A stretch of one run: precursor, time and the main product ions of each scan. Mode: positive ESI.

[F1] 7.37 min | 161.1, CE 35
143.8 [100]

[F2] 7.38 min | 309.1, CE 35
308.8 [100]
290.9 [1]
146.9 [1]

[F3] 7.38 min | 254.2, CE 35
253.8 [100]

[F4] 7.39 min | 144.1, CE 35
143.8 [100]

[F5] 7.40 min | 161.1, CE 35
143.8 [100]

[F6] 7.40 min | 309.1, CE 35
308.8 [100]
291.0 [1]
146.9 [2]

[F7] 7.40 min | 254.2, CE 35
253.9 [100]

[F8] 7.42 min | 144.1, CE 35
143.7 [100]

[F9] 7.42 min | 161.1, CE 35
143.7 [100]

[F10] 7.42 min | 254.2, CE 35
253.9 [100]

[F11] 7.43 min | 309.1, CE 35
308.8 [100]
290.8 [1]
146.8 [1]

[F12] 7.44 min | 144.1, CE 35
143.8 [100]

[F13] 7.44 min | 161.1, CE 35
143.8 [100]

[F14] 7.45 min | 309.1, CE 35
308.8 [100]
290.9 [1]
146.9 [1]

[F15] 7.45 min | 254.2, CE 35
253.9 [100]

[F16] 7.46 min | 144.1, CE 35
143.8 [100]

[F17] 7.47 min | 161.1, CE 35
143.7 [100]

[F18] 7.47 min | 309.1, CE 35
308.8 [100]
290.8 [1]
146.8 [1]

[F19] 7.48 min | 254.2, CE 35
253.9 [100]

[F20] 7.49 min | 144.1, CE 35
143.8 [100]
126.9 [1]

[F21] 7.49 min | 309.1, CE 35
308.9 [100]
146.8 [1]

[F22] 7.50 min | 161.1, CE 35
143.7 [100]

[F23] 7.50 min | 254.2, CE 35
253.9 [100]

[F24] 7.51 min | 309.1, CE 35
308.8 [100]
290.9 [1]
146.9 [1]

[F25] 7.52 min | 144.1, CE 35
143.7 [100]
101.0 [1]

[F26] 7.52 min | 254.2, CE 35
253.9 [100]

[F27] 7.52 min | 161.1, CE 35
160.8 [100]
143.8 [3]
142.8 [1]

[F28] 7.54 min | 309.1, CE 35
308.8 [100]
146.8 [1]

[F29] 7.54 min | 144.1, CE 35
143.7 [100]
127.9 [1]
126.9 [1]
116.0 [1]

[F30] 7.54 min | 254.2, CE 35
253.9 [100]

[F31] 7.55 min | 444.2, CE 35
444.0 [4]
426.3 [10]
425.1 [1]
408.7 [5]
407.8 [1]
380.9 [1]
341.9 [2]
324.6 [100]
288.7 [4]
288.1 [1]
270.8 [2]
264.6 [49]
246.8 [5]
162.7 [9]
144.7 [4]

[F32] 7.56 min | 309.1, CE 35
308.8 [100]
146.8 [1]

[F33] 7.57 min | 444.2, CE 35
443.9 [4]
426.4 [9]
425.6 [2]
408.6 [6]
341.9 [2]
324.6 [100]
288.6 [6]
270.7 [3]
264.6 [45]
264.0 [6]
246.7 [7]
162.7 [9]
144.7 [4]

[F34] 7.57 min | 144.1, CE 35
143.7 [100]
134.8 [1]
99.9 [1]

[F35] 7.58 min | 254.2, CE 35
253.9 [100]
235.8 [1]

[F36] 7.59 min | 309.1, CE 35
308.9 [100]
290.9 [1]
146.9 [1]

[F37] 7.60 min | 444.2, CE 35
443.9 [6]
426.5 [8]
425.7 [3]
424.6 [1]
408.7 [7]
407.8 [1]
390.6 [2]
380.9 [1]
341.7 [1]
324.6 [100]
288.6 [6]
270.7 [3]
264.6 [52]
246.7 [6]
162.7 [11]
144.7 [4]

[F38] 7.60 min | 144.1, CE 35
143.8 [100]
115.9 [1]
111.0 [1]

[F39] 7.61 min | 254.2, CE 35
253.9 [100]
235.8 [1]

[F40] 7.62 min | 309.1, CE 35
308.8 [100]
290.9 [1]
146.8 [1]

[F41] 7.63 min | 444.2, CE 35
443.9 [9]
426.3 [14]
424.8 [2]
408.9 [5]
408.1 [4]
398.9 [2]
391.0 [1]
341.9 [2]
324.6 [100]
288.8 [4]
288.1 [2]
270.8 [2]
264.7 [47]
246.7 [7]
162.6 [10]
144.7 [2]

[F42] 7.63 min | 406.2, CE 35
405.9 [100]
388.8 [2]
387.9 [24]
370.0 [1]
360.7 [1]
246.8 [1]
226.6 [1]
159.8 [7]
141.8 [27]
124.7 [2]

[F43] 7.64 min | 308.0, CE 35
307.7 [100]
290.8 [1]
289.7 [1]
265.6 [3]

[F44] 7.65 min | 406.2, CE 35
405.9 [100]
388.8 [2]
387.9 [23]
369.8 [1]
360.5 [1]
342.7 [1]
246.8 [1]
228.7 [1]
226.7 [1]
159.8 [6]
141.7 [28]
124.9 [3]

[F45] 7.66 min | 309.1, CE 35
308.8 [100]
290.8 [3]
146.8 [1]

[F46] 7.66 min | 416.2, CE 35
415.9 [100]
398.8 [1]
397.7 [1]
370.9 [1]
254.9 [3]
253.8 [55]

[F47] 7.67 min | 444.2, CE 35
444.0 [23]
426.7 [17]
425.7 [4]
424.8 [10]
408.8 [13]
408.1 [3]
398.6 [6]
380.8 [3]
367.1 [2]
341.9 [2]
324.6 [100]
288.6 [3]
270.8 [3]
264.7 [45]
264.0 [6]
246.7 [10]
162.6 [8]
144.7 [4]

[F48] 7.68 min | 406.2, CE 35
405.9 [100]
388.8 [1]
387.9 [25]
369.8 [1]
360.8 [1]
342.9 [1]
246.8 [1]
226.8 [2]
198.9 [1]
159.8 [7]
141.8 [32]
124.7 [3]

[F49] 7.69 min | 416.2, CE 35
415.9 [100]
398.2 [1]
370.9 [1]
254.9 [1]
253.9 [53]

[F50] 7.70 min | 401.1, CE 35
400.7 [84]
358.9 [1]
340.6 [1]
302.9 [100]
281.7 [3]

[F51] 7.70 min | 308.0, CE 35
307.7 [100]
289.8 [1]
266.8 [1]
265.7 [3]

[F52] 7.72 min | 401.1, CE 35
400.8 [81]
382.8 [1]
358.9 [2]
302.9 [100]
281.7 [2]

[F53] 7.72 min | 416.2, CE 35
415.9 [100]
398.9 [1]
370.7 [1]
254.9 [3]
253.9 [52]

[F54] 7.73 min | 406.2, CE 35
405.9 [100]
388.9 [3]
387.9 [21]
369.9 [2]
360.6 [2]
246.9 [1]
226.6 [3]
198.9 [1]
159.8 [7]
141.7 [28]
124.6 [4]

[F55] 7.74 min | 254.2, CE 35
253.9 [100]
235.8 [1]

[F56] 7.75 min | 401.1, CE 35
400.8 [83]
382.9 [1]
358.9 [2]
340.7 [1]
302.9 [100]
281.8 [3]

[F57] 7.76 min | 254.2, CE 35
253.9 [100]
235.8 [1]

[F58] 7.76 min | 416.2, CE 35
416.0 [100]
398.8 [1]
398.0 [1]
370.7 [1]
352.8 [1]
255.0 [3]
253.9 [49]

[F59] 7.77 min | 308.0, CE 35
307.7 [100]
289.7 [1]
265.7 [2]

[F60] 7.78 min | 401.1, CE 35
400.8 [75]
382.8 [1]
302.8 [100]
281.7 [2]

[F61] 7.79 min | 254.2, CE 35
253.9 [100]
235.8 [1]

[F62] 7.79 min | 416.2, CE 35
415.9 [100]
411.7 [1]
398.1 [1]
370.8 [1]
352.8 [1]
254.9 [2]
253.9 [50]

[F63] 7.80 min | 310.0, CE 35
309.7 [100]
292.7 [1]
291.8 [1]
272.8 [1]
268.9 [1]
267.7 [2]
265.1 [1]
263.8 [1]
256.3 [1]
251.8 [1]
246.8 [1]
232.2 [1]
219.9 [1]
189.8 [1]
147.9 [1]
146.9 [1]
114.0 [1]
113.0 [1]

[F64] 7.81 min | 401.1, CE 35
400.8 [77]
382.8 [1]
358.9 [1]
302.9 [100]
281.8 [2]

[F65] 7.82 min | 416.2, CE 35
415.9 [100]
397.9 [1]
273.8 [1]
254.9 [2]
253.9 [50]

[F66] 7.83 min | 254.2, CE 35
253.8 [100]
236.8 [1]
235.8 [1]

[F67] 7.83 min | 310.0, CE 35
309.7 [100]
291.8 [1]
267.8 [2]

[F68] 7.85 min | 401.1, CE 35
400.8 [79]
382.8 [1]
358.7 [1]
302.9 [100]
281.7 [2]

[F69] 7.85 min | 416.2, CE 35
416.0 [100]
398.8 [1]
398.0 [1]
370.6 [1]
352.7 [1]
273.9 [1]
255.0 [2]
253.9 [50]

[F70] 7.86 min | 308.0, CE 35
307.7 [100]
303.4 [1]
290.9 [1]
289.7 [1]
279.8 [1]
265.7 [2]

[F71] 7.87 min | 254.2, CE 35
253.9 [100]
235.8 [1]

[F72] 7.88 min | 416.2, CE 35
416.0 [100]
398.1 [1]
370.8 [1]
254.9 [2]
253.9 [54]

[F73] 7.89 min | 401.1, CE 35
400.8 [91]
382.7 [2]
358.8 [2]
302.9 [100]
281.8 [3]
158.7 [1]

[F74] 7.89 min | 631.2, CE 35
630.9 [2]
612.9 [1]
599.1 [1]
468.8 [100]
306.9 [1]

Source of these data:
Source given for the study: Solanum lycopersicum
Mass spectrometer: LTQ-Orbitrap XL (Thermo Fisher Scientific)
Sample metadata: dev stage: stage 3 fruit; cultivar: Micro-Tom; tissue: fruit; organism: Solanum lycopersicum; ecotype: Micro-Tom
Data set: Comparison of tomato fruit metabolites among fruit maturation
